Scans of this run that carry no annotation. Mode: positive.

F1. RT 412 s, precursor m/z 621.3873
mz[130.0635] = 23
mz[144.0865] = 47
mz[154.0703] = 37
mz[158.0954] = 422
mz[168.0812] = 103
mz[188.0708] = 182
mz[214.0822] = 258
mz[231.0790] = 60
mz[231.1098] = 1000
mz[385.1399] = 78

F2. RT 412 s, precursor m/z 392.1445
mz[84.0459] = 157
mz[88.0362] = 87
mz[103.0561] = 56
mz[120.0823] = 616
mz[122.0300] = 61
mz[134.0452] = 206
mz[149.0226] = 1000
mz[150.0268] = 474
mz[167.0726] = 52
mz[186.0894] = 165
mz[231.1083] = 696
mz[259.1065] = 124
mz[270.9966] = 72
mz[374.0566] = 85

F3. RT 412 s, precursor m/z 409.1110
mz[70.0675] = 313
mz[120.0826] = 1000
mz[134.0460] = 390
mz[158.1053] = 294
mz[182.9795] = 190
mz[186.0908] = 367
mz[231.1174] = 580
mz[247.0463] = 221
mz[259.1113] = 226
mz[276.9262] = 234
mz[303.0735] = 163
mz[325.1655] = 338
mz[363.0167] = 446
mz[363.1081] = 357

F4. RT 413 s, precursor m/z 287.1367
mz[136.0595] = 267
mz[137.0616] = 164
mz[154.0629] = 126
mz[168.0704] = 99
mz[182.0812] = 705
mz[193.0742] = 706
mz[205.0704] = 292
mz[206.0800] = 439
mz[207.0871] = 367
mz[209.1018] = 147
mz[209.1114] = 111
mz[219.0889] = 113
mz[233.1055] = 233
mz[269.1328] = 1000

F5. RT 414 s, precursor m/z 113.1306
mz[55.9352] = 871
mz[56.9701] = 51
mz[71.9295] = 171
mz[72.9372] = 1000
mz[79.0511] = 119

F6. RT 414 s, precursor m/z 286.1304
mz[91.0564] = 80
mz[94.0416] = 44
mz[119.0297] = 183
mz[119.0535] = 50
mz[131.0061] = 52
mz[136.0602] = 1000
mz[151.0749] = 429
mz[251.1168] = 48

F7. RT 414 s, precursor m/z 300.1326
mz[70.0682] = 246
mz[97.0279] = 145
mz[128.0490] = 444
mz[130.0643] = 1000
mz[132.0460] = 563
mz[139.0889] = 173
mz[140.0484] = 116
mz[147.0883] = 178
mz[156.0677] = 122
mz[157.0694] = 492
mz[211.1143] = 214
mz[282.1137] = 165
mz[282.1303] = 330
mz[284.0382] = 248

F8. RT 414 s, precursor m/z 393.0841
mz[120.0833] = 1000
mz[150.0208] = 914
mz[186.9265] = 907
mz[202.9033] = 236
mz[226.9967] = 250

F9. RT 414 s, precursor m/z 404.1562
mz[85.0227] = 34
mz[119.0496] = 120
mz[147.0435] = 245
mz[175.0439] = 559
mz[192.0385] = 51
mz[207.0650] = 1000
mz[225.0690] = 331
mz[225.0849] = 165

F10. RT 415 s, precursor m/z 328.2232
mz[55.0625] = 36
mz[70.0671] = 634
mz[72.0828] = 172
mz[84.0436] = 30
mz[183.1129] = 121
mz[229.1496] = 1000

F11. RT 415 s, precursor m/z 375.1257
mz[73.0499] = 85
mz[75.0488] = 34
mz[158.1001] = 75
mz[177.0508] = 26
mz[178.0654] = 106
mz[185.1637] = 122
mz[195.0903] = 56
mz[213.1055] = 87
mz[225.0739] = 90
mz[270.9939] = 65
mz[271.0044] = 98
mz[359.0720] = 283
mz[375.1297] = 1000

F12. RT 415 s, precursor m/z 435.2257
mz[56.0503] = 33
mz[74.0612] = 115
mz[116.0695] = 192
mz[120.0768] = 780
mz[120.0897] = 98
mz[158.0939] = 224
mz[191.1201] = 523
mz[217.0971] = 262
mz[219.1146] = 132
mz[320.1574] = 637
mz[417.2061] = 1000
mz[417.2291] = 273

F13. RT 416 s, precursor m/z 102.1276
mz[58.0656] = 1000
mz[60.9834] = 305
mz[60.9900] = 55
mz[102.1314] = 609

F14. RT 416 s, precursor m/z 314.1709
mz[69.0703] = 41
mz[84.0466] = 180
mz[86.0976] = 1000
mz[132.1046] = 733
mz[149.9648] = 240
mz[155.0738] = 367
mz[155.0839] = 393
mz[183.0758] = 266

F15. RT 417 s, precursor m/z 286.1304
mz[65.0416] = 41
mz[91.0549] = 253
mz[92.0323] = 36
mz[119.0345] = 76
mz[119.0403] = 83
mz[119.0489] = 83
mz[136.0608] = 1000
mz[151.0755] = 434

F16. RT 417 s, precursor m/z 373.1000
mz[73.0496] = 404
mz[74.0468] = 136
mz[242.1764] = 276
mz[248.9851] = 156
mz[250.9608] = 219
mz[251.9665] = 188
mz[252.9705] = 282
mz[266.9913] = 161
mz[268.0050] = 258
mz[268.9939] = 1000
mz[281.0096] = 132
mz[283.0422] = 232
mz[357.0539] = 168
mz[357.0723] = 317

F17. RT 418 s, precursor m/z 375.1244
mz[72.0805] = 205
mz[73.0470] = 207
mz[175.1053] = 320
mz[185.1631] = 987
mz[199.0995] = 341
mz[213.1569] = 1000
mz[254.9543] = 386
mz[254.9699] = 129
mz[270.9848] = 663
mz[271.0069] = 398
mz[282.9447] = 136

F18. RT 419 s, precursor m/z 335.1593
mz[97.0309] = 150
mz[143.0708] = 86
mz[144.0591] = 65
mz[144.0821] = 578
mz[145.0585] = 22
mz[156.0704] = 179
mz[174.0748] = 1000
mz[178.9037] = 72
mz[317.1449] = 319
mz[317.1653] = 128

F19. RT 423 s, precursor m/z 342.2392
mz[69.0720] = 45
mz[70.0663] = 134
mz[86.0981] = 1000
mz[116.0721] = 387
mz[153.0688] = 67
mz[199.1789] = 792
mz[227.1721] = 89
mz[227.1858] = 24

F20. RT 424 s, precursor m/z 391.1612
mz[84.0451] = 136
mz[120.0834] = 287
mz[121.0257] = 69
mz[139.0493] = 61
mz[149.0227] = 1000
mz[166.0848] = 92
mz[172.0782] = 74
mz[181.0633] = 81
mz[189.0996] = 83
mz[200.0697] = 92
mz[209.0597] = 109
mz[217.0984] = 64
mz[226.0788] = 84
mz[328.1299] = 172

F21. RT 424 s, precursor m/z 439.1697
mz[84.0477] = 251
mz[98.0563] = 271
mz[120.0829] = 642
mz[126.0596] = 176
mz[163.9756] = 134
mz[227.1107] = 315
mz[231.1090] = 417
mz[255.1108] = 292
mz[273.1275] = 130
mz[277.0952] = 130
mz[277.1180] = 1000
mz[301.1074] = 136
mz[301.1441] = 136
mz[343.1168] = 242

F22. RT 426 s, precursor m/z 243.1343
mz[56.0529] = 124
mz[84.0455] = 1000
mz[86.0978] = 593
mz[132.1035] = 255
mz[152.1086] = 57
mz[197.1295] = 224

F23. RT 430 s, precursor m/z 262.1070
mz[56.9669] = 240
mz[84.0459] = 225
mz[86.0975] = 296
mz[108.0137] = 161
mz[121.9934] = 242
mz[132.1058] = 292
mz[139.9964] = 303
mz[140.0360] = 86
mz[152.0341] = 203
mz[170.0489] = 593
mz[188.0588] = 150
mz[197.1248] = 423
mz[235.0736] = 224
mz[253.0827] = 1000

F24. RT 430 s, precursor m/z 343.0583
mz[56.9451] = 114
mz[86.0990] = 193
mz[139.9787] = 754
mz[154.9901] = 188
mz[155.9750] = 157
mz[197.1278] = 159
mz[199.1826] = 115
mz[223.0525] = 169
mz[251.0462] = 1000
mz[269.0556] = 319
mz[279.0446] = 378
mz[281.0791] = 105
mz[297.0514] = 614
mz[297.0676] = 151

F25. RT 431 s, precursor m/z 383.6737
mz[84.0452] = 186
mz[86.0995] = 595
mz[132.1057] = 191
mz[139.9786] = 349
mz[150.9802] = 159
mz[197.1312] = 542
mz[235.0759] = 254
mz[243.1409] = 302
mz[244.1348] = 274
mz[251.0445] = 321
mz[263.0697] = 1000
mz[281.0813] = 525
mz[297.0544] = 365
mz[343.0594] = 427

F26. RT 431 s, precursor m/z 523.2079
mz[121.9897] = 28
mz[235.0687] = 35
mz[253.0879] = 155
mz[263.0682] = 307
mz[281.0815] = 176
mz[394.1652] = 36
mz[487.1819] = 1000
mz[505.2001] = 456
mz[523.2133] = 63

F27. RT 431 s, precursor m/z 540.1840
mz[70.0670] = 63
mz[166.0843] = 154
mz[179.1137] = 68
mz[251.0391] = 180
mz[280.0449] = 105
mz[297.0628] = 323
mz[298.0576] = 337
mz[298.1450] = 109
mz[378.1633] = 98
mz[476.1581] = 55
mz[504.1521] = 1000
mz[504.1784] = 354
mz[522.1589] = 86
mz[522.1966] = 202

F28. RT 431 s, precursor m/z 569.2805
mz[214.0603] = 40
mz[214.0735] = 134
mz[243.1245] = 22
mz[250.9864] = 22
mz[323.1979] = 99
mz[326.1266] = 28
mz[327.0591] = 109
mz[327.1528] = 1000
mz[523.2054] = 47

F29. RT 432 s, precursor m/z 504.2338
mz[84.0469] = 65
mz[86.0943] = 81
mz[121.9877] = 53
mz[132.1005] = 88
mz[197.1263] = 227
mz[225.1217] = 50
mz[230.1360] = 23
mz[243.1326] = 264
mz[253.0793] = 72
mz[263.0708] = 279
mz[281.0834] = 124
mz[295.0565] = 65
mz[394.1633] = 78
mz[487.1860] = 1000

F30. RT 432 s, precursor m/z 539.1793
mz[139.9863] = 25
mz[179.1155] = 57
mz[251.0479] = 122
mz[279.0413] = 98
mz[281.0539] = 39
mz[297.0526] = 403
mz[297.1421] = 226
mz[362.0854] = 51
mz[392.0875] = 35
mz[434.1235] = 37
mz[503.1523] = 1000
mz[521.1696] = 144

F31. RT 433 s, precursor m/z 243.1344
mz[56.0525] = 151
mz[84.0458] = 1000
mz[86.0975] = 530
mz[129.0659] = 45
mz[132.1020] = 249
mz[141.0668] = 35
mz[152.1085] = 23
mz[197.1284] = 215
mz[243.1310] = 33

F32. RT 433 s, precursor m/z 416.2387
mz[84.0466] = 259
mz[86.0966] = 892
mz[128.1083] = 794
mz[129.0609] = 206
mz[132.1001] = 691
mz[144.0757] = 24
mz[145.0802] = 146
mz[156.0994] = 390
mz[174.1115] = 398
mz[189.1218] = 250
mz[197.1272] = 875
mz[243.1314] = 1000
mz[287.0972] = 34
mz[398.1554] = 40

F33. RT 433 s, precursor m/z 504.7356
mz[86.0977] = 85
mz[132.1025] = 128
mz[197.1304] = 339
mz[198.1347] = 128
mz[235.0786] = 93
mz[243.1339] = 620
mz[244.1223] = 126
mz[263.0700] = 181
mz[264.0850] = 115
mz[281.0733] = 212
mz[282.0743] = 94
mz[404.1478] = 61
mz[487.1902] = 1000
mz[488.1888] = 814

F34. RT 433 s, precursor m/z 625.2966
mz[86.0957] = 43
mz[132.1048] = 74
mz[140.0006] = 42
mz[197.1267] = 209
mz[243.1318] = 480
mz[253.0897] = 51
mz[263.0678] = 209
mz[281.0816] = 244
mz[342.1760] = 43
mz[487.1480] = 52
mz[487.1879] = 981
mz[504.2362] = 53
mz[505.1972] = 1000
mz[523.2010] = 586

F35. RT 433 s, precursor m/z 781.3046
mz[279.0362] = 51
mz[297.0518] = 224
mz[297.1529] = 22
mz[392.0928] = 33
mz[433.1133] = 63
mz[434.0928] = 39
mz[434.1197] = 76
mz[475.1694] = 73
mz[476.1659] = 36
mz[477.1878] = 30
mz[503.1631] = 1000
mz[521.1700] = 349
mz[539.1878] = 229

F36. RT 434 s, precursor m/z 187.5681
mz[55.9379] = 704
mz[56.0524] = 142
mz[56.9424] = 143
mz[56.9665] = 1000
mz[65.9697] = 154
mz[68.9663] = 210
mz[71.9499] = 161
mz[72.9414] = 324
mz[82.9804] = 490
mz[84.0436] = 551
mz[86.0958] = 59
mz[112.9909] = 67
mz[130.9997] = 796
mz[140.0008] = 75

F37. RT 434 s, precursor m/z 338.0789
mz[51.9423] = 39
mz[72.9431] = 23
mz[137.9589] = 171
mz[139.9784] = 419
mz[154.9896] = 68
mz[155.9716] = 68
mz[179.1161] = 97
mz[181.0051] = 24
mz[207.1038] = 183
mz[225.0299] = 164
mz[251.0558] = 374
mz[269.0602] = 119
mz[279.0449] = 228
mz[297.0550] = 1000

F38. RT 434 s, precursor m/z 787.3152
mz[303.0534] = 89
mz[303.0706] = 59
mz[509.1588] = 106
mz[509.1779] = 105
mz[527.1791] = 439
mz[527.2063] = 39
mz[545.1824] = 1000
mz[787.3090] = 144

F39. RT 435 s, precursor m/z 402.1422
mz[139.9779] = 797
mz[183.9644] = 378
mz[183.9782] = 441
mz[197.1292] = 294
mz[209.0000] = 1000
mz[209.9864] = 471
mz[235.0214] = 285
mz[254.9980] = 557
mz[281.9923] = 312
mz[292.0490] = 357
mz[296.0416] = 800
mz[297.0534] = 240
mz[314.0362] = 247
mz[324.0548] = 335

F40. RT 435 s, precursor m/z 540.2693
mz[166.0850] = 99
mz[181.0938] = 55
mz[209.1070] = 104
mz[226.1061] = 115
mz[227.1121] = 136
mz[251.0537] = 57
mz[258.1378] = 102
mz[280.0457] = 53
mz[297.0578] = 233
mz[297.1441] = 660
mz[298.0465] = 164
mz[298.1467] = 776
mz[378.1700] = 70
mz[504.1567] = 1000

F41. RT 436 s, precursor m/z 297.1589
mz[73.0508] = 106
mz[112.0419] = 119
mz[164.9843] = 92
mz[178.9982] = 191
mz[180.0968] = 191
mz[191.0049] = 311
mz[205.0148] = 170
mz[207.0255] = 120
mz[207.0388] = 248
mz[226.1032] = 559
mz[248.9862] = 838
mz[265.0240] = 1000
mz[281.0439] = 975
mz[281.0584] = 625

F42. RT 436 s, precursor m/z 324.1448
mz[143.0689] = 356
mz[144.0786] = 998
mz[149.0237] = 1000
mz[156.0779] = 71
mz[157.0827] = 142
mz[158.0968] = 303
mz[167.0683] = 110
mz[168.0896] = 110
mz[172.0520] = 112
mz[174.0944] = 112
mz[186.0905] = 271
mz[204.1017] = 81
mz[265.0986] = 138
mz[279.0947] = 284

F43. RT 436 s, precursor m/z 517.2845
mz[86.0935] = 117
mz[86.1020] = 28
mz[158.1170] = 1000
mz[186.1119] = 651
mz[197.1238] = 29
mz[275.1076] = 34
mz[275.1605] = 375
mz[355.1076] = 156
mz[410.9916] = 62

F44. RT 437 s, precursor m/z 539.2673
mz[226.1021] = 108
mz[251.0512] = 148
mz[282.0560] = 27
mz[284.0689] = 20
mz[297.0517] = 151
mz[297.1408] = 1000
mz[503.1371] = 36
mz[503.1609] = 201

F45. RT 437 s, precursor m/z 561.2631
mz[219.1077] = 45
mz[247.1060] = 357
mz[247.1222] = 190
mz[319.1241] = 1000
mz[406.1781] = 122
mz[505.2119] = 204
mz[523.2432] = 138
mz[523.2642] = 69
mz[525.1471] = 347
mz[541.2310] = 281

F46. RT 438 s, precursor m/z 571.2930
mz[98.9860] = 21
mz[119.0489] = 45
mz[170.0305] = 27
mz[226.1009] = 78
mz[257.0533] = 33
mz[297.1389] = 1000
mz[329.1523] = 57
mz[553.1862] = 135
mz[553.2093] = 123
mz[553.2366] = 74
mz[571.2900] = 137

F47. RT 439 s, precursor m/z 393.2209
mz[120.0765] = 96
mz[139.9883] = 104
mz[149.0253] = 53
mz[150.0270] = 107
mz[167.0349] = 113
mz[196.0986] = 245
mz[309.1776] = 1000
mz[311.1697] = 77
mz[357.2029] = 620
mz[393.2210] = 434

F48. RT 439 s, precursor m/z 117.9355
mz[55.0553] = 848
mz[56.0518] = 620
mz[57.0594] = 312
mz[71.9309] = 54
mz[72.0805] = 1000
mz[72.9374] = 163

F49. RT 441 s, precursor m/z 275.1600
mz[69.0726] = 149
mz[86.0977] = 615
mz[90.0567] = 42
mz[102.0578] = 54
mz[112.1133] = 34
mz[158.1186] = 1000
mz[186.1075] = 21

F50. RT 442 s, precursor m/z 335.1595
mz[81.0332] = 85
mz[86.1022] = 66
mz[97.0424] = 47
mz[98.9696] = 71
mz[105.0352] = 24
mz[127.0409] = 53
mz[138.0612] = 56
mz[144.0799] = 342
mz[146.0843] = 57
mz[149.0248] = 43
mz[174.0751] = 1000
mz[201.0117] = 202
mz[317.1539] = 211

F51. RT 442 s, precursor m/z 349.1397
mz[159.0061] = 118
mz[166.0813] = 181
mz[167.0731] = 121
mz[169.0817] = 198
mz[170.0604] = 214
mz[180.0824] = 375
mz[184.0804] = 190
mz[194.1041] = 130
mz[208.0760] = 641
mz[212.1057] = 204
mz[230.1126] = 248
mz[236.0742] = 251
mz[254.0820] = 447
mz[331.1234] = 1000

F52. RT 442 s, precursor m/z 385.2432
mz[55.0578] = 238
mz[57.0318] = 145
mz[73.0647] = 328
mz[75.0439] = 111
mz[75.0543] = 55
mz[112.9878] = 204
mz[147.1034] = 932
mz[149.0794] = 391
mz[203.1181] = 274
mz[221.1378] = 1000
mz[293.0524] = 219

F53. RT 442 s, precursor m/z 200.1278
mz[55.9346] = 388
mz[71.0530] = 250
mz[72.9386] = 380
mz[84.0823] = 476
mz[84.9608] = 137
mz[117.9303] = 604
mz[122.9505] = 82
mz[126.0955] = 1000
mz[128.9528] = 674
mz[140.9616] = 352
mz[150.9591] = 91
mz[154.0802] = 276
mz[154.0920] = 184
mz[154.1612] = 92

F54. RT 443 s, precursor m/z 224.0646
mz[73.0507] = 36
mz[74.0484] = 33
mz[84.9608] = 35
mz[96.9400] = 84
mz[115.0009] = 61
mz[137.9667] = 67
mz[161.9496] = 36
mz[163.9662] = 146
mz[176.9837] = 63
mz[190.9894] = 39
mz[191.0023] = 46
mz[192.0021] = 719
mz[207.0363] = 130
mz[208.0324] = 1000

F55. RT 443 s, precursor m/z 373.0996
mz[70.0688] = 108
mz[73.0497] = 268
mz[250.9821] = 102
mz[251.9659] = 153
mz[252.9608] = 589
mz[267.0030] = 316
mz[267.0196] = 263
mz[267.9960] = 145
mz[268.9966] = 1000
mz[281.0782] = 108
mz[282.0420] = 108
mz[283.0597] = 488
mz[299.2183] = 111
mz[357.0718] = 575

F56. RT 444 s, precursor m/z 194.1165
mz[56.9696] = 36
mz[58.0667] = 36
mz[68.0544] = 78
mz[77.0405] = 550
mz[81.0417] = 21
mz[82.0746] = 43
mz[93.0609] = 46
mz[107.0477] = 512
mz[108.0492] = 74
mz[130.9996] = 81
mz[133.9224] = 110
mz[134.8920] = 289
mz[135.0444] = 1000

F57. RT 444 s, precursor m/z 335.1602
mz[69.0335] = 133
mz[84.0470] = 37
mz[97.0272] = 158
mz[114.0586] = 43
mz[126.0599] = 337
mz[144.0789] = 816
mz[149.0303] = 220
mz[156.0650] = 300
mz[169.0647] = 156
mz[174.0760] = 1000
mz[239.0445] = 62
mz[335.1616] = 146

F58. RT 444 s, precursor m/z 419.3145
mz[57.0717] = 93
mz[70.0639] = 34
mz[71.0878] = 173
mz[86.0958] = 115
mz[87.0939] = 115
mz[149.0203] = 1000
mz[287.0797] = 139
mz[337.2162] = 151

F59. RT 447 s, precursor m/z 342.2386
mz[69.0709] = 91
mz[70.0643] = 184
mz[86.0974] = 1000
mz[116.0692] = 591
mz[127.0064] = 124
mz[199.1821] = 832
mz[209.0449] = 79
mz[227.1771] = 413
mz[230.0449] = 42

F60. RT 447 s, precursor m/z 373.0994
mz[73.0466] = 206
mz[169.1022] = 199
mz[206.9897] = 73
mz[252.9700] = 243
mz[265.0188] = 83
mz[266.9950] = 229
mz[267.0128] = 62
mz[267.0192] = 167
mz[267.9948] = 188
mz[268.9970] = 1000
mz[270.9871] = 157
mz[283.0506] = 182
mz[355.0397] = 96
mz[357.0667] = 494

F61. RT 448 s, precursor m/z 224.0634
mz[74.0524] = 99
mz[133.0113] = 35
mz[133.9175] = 23
mz[134.0138] = 46
mz[141.9360] = 125
mz[161.9525] = 89
mz[162.9706] = 26
mz[163.9669] = 77
mz[190.9977] = 62
mz[191.0051] = 55
mz[192.0005] = 829
mz[207.0319] = 72
mz[208.0343] = 1000
mz[210.0108] = 58

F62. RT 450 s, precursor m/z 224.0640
mz[96.9372] = 52
mz[118.9957] = 77
mz[119.9936] = 110
mz[132.0852] = 54
mz[134.0136] = 110
mz[161.9470] = 136
mz[165.9841] = 152
mz[176.9784] = 55
mz[189.9828] = 73
mz[190.0165] = 122
mz[192.0024] = 947
mz[207.0257] = 85
mz[208.0329] = 1000
mz[210.0072] = 103

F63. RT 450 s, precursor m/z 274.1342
mz[56.9647] = 41
mz[77.0398] = 56
mz[129.0683] = 62
mz[141.0806] = 86
mz[201.0491] = 1000
mz[246.1386] = 114

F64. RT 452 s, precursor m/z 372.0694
mz[73.0479] = 304
mz[178.9592] = 120
mz[223.9471] = 100
mz[249.9890] = 124
mz[250.9625] = 195
mz[251.9640] = 452
mz[266.0152] = 365
mz[266.9977] = 401
mz[267.0112] = 137
mz[267.9984] = 1000
mz[281.0496] = 206
mz[282.0535] = 291
mz[286.0098] = 132
mz[356.0730] = 587

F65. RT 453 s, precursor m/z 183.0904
mz[55.9365] = 368
mz[56.9445] = 1000
mz[72.9399] = 170
mz[80.9709] = 119
mz[96.9360] = 93
mz[97.9695] = 345
mz[100.9349] = 133
mz[105.0355] = 117
mz[115.0530] = 324
mz[141.9618] = 147
mz[154.0666] = 130
mz[168.0715] = 172
mz[181.0755] = 204
mz[183.0916] = 590

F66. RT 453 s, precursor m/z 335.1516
mz[60.0490] = 185
mz[72.9383] = 153
mz[84.0448] = 109
mz[97.0284] = 235
mz[120.0795] = 588
mz[121.0837] = 131
mz[128.0409] = 68
mz[144.0778] = 680
mz[149.0265] = 109
mz[156.0612] = 75
mz[174.0729] = 748
mz[187.0999] = 571
mz[232.1116] = 1000
mz[317.1627] = 319

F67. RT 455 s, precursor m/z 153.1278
mz[53.0039] = 26
mz[53.0398] = 103
mz[56.9746] = 30
mz[62.0170] = 28
mz[63.0249] = 63
mz[65.0406] = 1000
mz[77.0403] = 43
mz[81.0356] = 72
mz[91.0519] = 59
mz[93.0352] = 604
mz[97.0680] = 26
mz[110.0360] = 185
mz[125.0595] = 109

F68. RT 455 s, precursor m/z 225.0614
mz[73.0478] = 141
mz[75.0494] = 37
mz[97.9376] = 43
mz[105.0307] = 88
mz[116.9957] = 31
mz[120.9982] = 63
mz[162.9550] = 238
mz[177.9683] = 57
mz[191.0078] = 79
mz[192.9963] = 1000
mz[207.0245] = 124
mz[209.0108] = 83
mz[209.0292] = 642

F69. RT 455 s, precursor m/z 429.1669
mz[167.0670] = 137
mz[169.0818] = 115
mz[193.0750] = 98
mz[198.0721] = 100
mz[211.0876] = 525
mz[219.0950] = 249
mz[227.1673] = 133
mz[233.1104] = 108
mz[261.0980] = 1000
mz[278.1050] = 340
mz[302.1293] = 185
mz[345.1263] = 181
mz[393.1414] = 997
mz[429.1654] = 840

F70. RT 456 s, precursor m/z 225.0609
mz[67.0566] = 56
mz[75.0487] = 74
mz[77.0390] = 60
mz[120.9971] = 113
mz[151.0311] = 84
mz[162.9569] = 66
mz[164.9758] = 88
mz[166.9800] = 44
mz[190.9815] = 71
mz[191.0098] = 47
mz[192.9957] = 580
mz[205.0758] = 74
mz[209.0294] = 1000
mz[211.0119] = 75

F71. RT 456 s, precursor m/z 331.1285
mz[80.9722] = 38
mz[98.9836] = 263
mz[181.0761] = 114
mz[182.9811] = 86
mz[195.0420] = 89
mz[195.0840] = 1000
mz[209.1081] = 61
mz[223.0755] = 32
mz[313.1125] = 206
mz[313.1282] = 131
mz[331.1304] = 443

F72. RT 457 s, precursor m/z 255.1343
mz[56.0569] = 76
mz[70.0668] = 1000
mz[72.9341] = 31
mz[84.0455] = 759
mz[116.0740] = 40
mz[132.9058] = 21
mz[144.1021] = 854
mz[146.0731] = 22
mz[165.9012] = 71
mz[181.0979] = 247
mz[209.0876] = 186
mz[209.1132] = 80

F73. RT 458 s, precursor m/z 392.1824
mz[70.0681] = 265
mz[86.1003] = 174
mz[121.0301] = 48
mz[136.0784] = 67
mz[149.0244] = 1000
mz[150.0272] = 414
mz[167.0319] = 56
mz[183.1519] = 39
mz[267.0310] = 94
mz[279.1345] = 686

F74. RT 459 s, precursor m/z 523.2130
mz[58.0677] = 83
mz[86.0970] = 214
mz[110.0785] = 29
mz[140.0687] = 129
mz[164.0721] = 35
mz[166.0827] = 280
mz[192.0653] = 113
mz[199.1819] = 77
mz[234.0962] = 208
mz[245.1843] = 1000
mz[277.1171] = 181
mz[278.1216] = 295
mz[279.1011] = 182
mz[343.0549] = 50

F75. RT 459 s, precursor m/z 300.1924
mz[70.0662] = 835
mz[84.0453] = 458
mz[144.1017] = 885
mz[181.0950] = 734
mz[209.0925] = 1000
mz[255.1283] = 566
mz[255.1392] = 387
mz[255.1566] = 52

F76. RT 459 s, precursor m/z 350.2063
mz[72.0833] = 58
mz[84.9653] = 16
mz[138.0540] = 60
mz[237.1098] = 289
mz[251.1297] = 352
mz[251.1586] = 54
mz[350.2026] = 1000

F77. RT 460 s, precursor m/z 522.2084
mz[120.0822] = 320
mz[166.0877] = 431
mz[192.0655] = 389
mz[220.0585] = 190
mz[243.1748] = 200
mz[277.1142] = 1000
mz[315.1259] = 195
mz[321.1115] = 241
mz[357.1425] = 173
mz[378.1682] = 415
mz[410.1660] = 247
mz[456.1596] = 442
mz[456.1847] = 235
mz[486.1915] = 350

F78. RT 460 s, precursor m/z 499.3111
mz[86.0965] = 363
mz[132.1066] = 69
mz[145.1000] = 84
mz[199.1801] = 28
mz[209.1020] = 29
mz[245.0986] = 55
mz[245.1855] = 1000
mz[255.1219] = 199
mz[277.1033] = 33
mz[277.1190] = 25

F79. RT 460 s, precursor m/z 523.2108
mz[86.0959] = 456
mz[166.0837] = 424
mz[245.1790] = 361
mz[245.1893] = 1000
mz[264.0806] = 214
mz[277.1115] = 274
mz[278.1250] = 165
mz[279.0815] = 165
mz[279.1049] = 495
mz[346.1584] = 306
mz[361.1514] = 188
mz[388.1520] = 194
mz[389.1536] = 195
mz[487.1805] = 980

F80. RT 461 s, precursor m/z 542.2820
mz[86.1029] = 145
mz[184.1561] = 212
mz[235.0833] = 957
mz[246.0343] = 245
mz[288.0917] = 265
mz[379.1533] = 760
mz[379.1747] = 304
mz[409.2349] = 632
mz[542.2785] = 1000

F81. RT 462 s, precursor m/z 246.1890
mz[69.0734] = 60
mz[84.9607] = 48
mz[86.0963] = 1000
mz[87.1006] = 854
mz[132.0980] = 83
mz[156.0997] = 39
mz[200.1702] = 44
mz[228.1134] = 94

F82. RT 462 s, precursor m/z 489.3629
mz[86.0982] = 394
mz[132.1043] = 22
mz[199.1741] = 27
mz[241.0865] = 44
mz[244.1762] = 30
mz[245.1849] = 1000
mz[443.1341] = 180

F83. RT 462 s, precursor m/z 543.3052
mz[86.0960] = 82
mz[176.0924] = 164
mz[215.1428] = 65
mz[265.1303] = 143
mz[265.1548] = 624
mz[288.2307] = 75
mz[289.1484] = 1000
mz[289.1762] = 365
mz[289.1883] = 380
mz[301.1426] = 76
mz[302.1631] = 178
mz[329.1805] = 120
mz[379.1692] = 214
mz[409.0279] = 134

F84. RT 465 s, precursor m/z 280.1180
mz[57.0712] = 40
mz[66.0453] = 65
mz[78.0439] = 94
mz[89.0410] = 266
mz[94.0354] = 51
mz[106.0516] = 41
mz[117.0326] = 279
mz[122.0292] = 88
mz[134.0339] = 122
mz[145.0268] = 570
mz[149.0229] = 818
mz[150.0255] = 1000
mz[177.0513] = 611
mz[202.0494] = 132

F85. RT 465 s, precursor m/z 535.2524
mz[203.0487] = 56
mz[278.0414] = 92
mz[443.1234] = 283
mz[535.2512] = 1000

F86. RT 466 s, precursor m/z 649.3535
mz[86.0994] = 174
mz[166.0849] = 103
mz[195.0746] = 75
mz[240.0953] = 166
mz[243.1728] = 42
mz[245.1860] = 1000
mz[388.1366] = 211

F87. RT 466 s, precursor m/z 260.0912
mz[56.9681] = 55
mz[77.0402] = 256
mz[79.0543] = 454
mz[84.9616] = 67
mz[103.0533] = 1000
mz[112.0375] = 463
mz[188.1111] = 400
mz[260.0940] = 706

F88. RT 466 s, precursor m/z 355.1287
mz[95.0482] = 70
mz[178.9661] = 289
mz[181.0744] = 145
mz[183.0914] = 292
mz[185.1036] = 294
mz[195.0840] = 75
mz[196.0616] = 101
mz[226.8859] = 163
mz[229.0939] = 981
mz[250.9652] = 228
mz[266.9904] = 1000
mz[275.1120] = 179
mz[293.1328] = 185
mz[293.1504] = 185

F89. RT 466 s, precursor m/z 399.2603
mz[70.0672] = 646
mz[70.0858] = 87
mz[72.0829] = 154
mz[86.0971] = 72
mz[129.1037] = 88
mz[141.0961] = 338
mz[141.1053] = 323
mz[169.0992] = 706
mz[183.1527] = 491
mz[211.1384] = 169
mz[214.9485] = 76
mz[229.1514] = 919
mz[231.1756] = 79
mz[328.2263] = 1000

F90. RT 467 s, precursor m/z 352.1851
mz[121.0683] = 91
mz[149.0235] = 76
mz[153.9931] = 155
mz[206.9974] = 149
mz[208.9983] = 270
mz[211.0173] = 392
mz[265.0633] = 237
mz[267.0829] = 1000
mz[282.1567] = 314
mz[311.0602] = 366
mz[311.0755] = 73

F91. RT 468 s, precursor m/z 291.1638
mz[72.0794] = 191
mz[131.1330] = 601
mz[150.0538] = 184
mz[157.1060] = 250
mz[165.0718] = 963
mz[166.0783] = 515
mz[179.0883] = 268
mz[189.0616] = 206
mz[222.0755] = 223
mz[245.0704] = 313
mz[249.0588] = 315
mz[249.1012] = 315
mz[262.0584] = 243
mz[278.0604] = 1000

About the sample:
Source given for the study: vinegar
Acquired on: Agilent 5977B,  TripleTOF5600
Material: commercial vinegar
Study: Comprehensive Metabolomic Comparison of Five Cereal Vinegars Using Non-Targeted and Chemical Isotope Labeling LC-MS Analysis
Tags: GC-MS, LC-MS
